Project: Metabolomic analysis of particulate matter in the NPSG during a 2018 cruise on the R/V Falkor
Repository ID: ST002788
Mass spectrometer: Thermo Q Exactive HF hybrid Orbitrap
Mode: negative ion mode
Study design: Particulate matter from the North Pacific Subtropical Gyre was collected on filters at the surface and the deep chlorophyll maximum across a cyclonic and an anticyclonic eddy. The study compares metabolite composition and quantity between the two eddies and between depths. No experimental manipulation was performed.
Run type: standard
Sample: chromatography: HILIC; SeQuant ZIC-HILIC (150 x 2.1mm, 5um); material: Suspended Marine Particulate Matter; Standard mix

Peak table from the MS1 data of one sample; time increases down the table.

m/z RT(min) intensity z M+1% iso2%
96.968 11.42 3.6e5 - - -
343.064 11.42 1.1e5 - - -
94.989 11.44 3.4e5 - - -
95.024 11.44 2.2e5 - - -
221.999 11.44 1.3e5 - - -
78.918 11.44 7.6e4 - - -
245.087 11.45 3.0e5 - - -
228.036 11.45 1.7e5 - - -
78.958 11.45 1.4e5 - - -
125.899 11.45 1.2e5 - - -
383.044 11.47 2.2e5 - - -
263.097 11.47 9.8e4 - - -
96.008 11.47 8.3e4 - - -
128.034 11.48 3.3e5 - - -
134.987 11.48 1.0e5 - - -
80.011 11.48 8.6e4 - - -
170.045 11.48 7.5e4 - - -
144.066 11.50 1.7e5 - - -
60.973 11.50 1.4e5 - - -
107.024 11.51 3.2e5 - - -
138.066 11.51 2.4e5 - - -
61.036 11.51 2.3e5 - - -
177.077 11.51 2.0e5 - - -
108.019 11.51 1.9e5 - - -
227.335 11.51 1.7e5 - - -
97.040 11.51 1.5e5 - - -
146.071 11.51 1.2e5 - - -
94.963 11.51 8.1e4 - - -
135.982 11.53 2.7e5 - - -
61.010 11.53 1.9e5 - - -
83.993 11.53 9.2e4 - - -
134.987 11.53 8.5e4 - - -
107.933 11.54 1.3e5 - - -
117.003 11.54 1.2e5 - - -
158.963 11.54 1.0e5 - - -
186.025 11.56 2.7e5 - - -
157.015 11.56 1.1e5 - - -
152.970 11.56 1.1e5 - - -
60.974 11.59 1.4e5 - - -
102.055 11.59 1.4e5 - - -
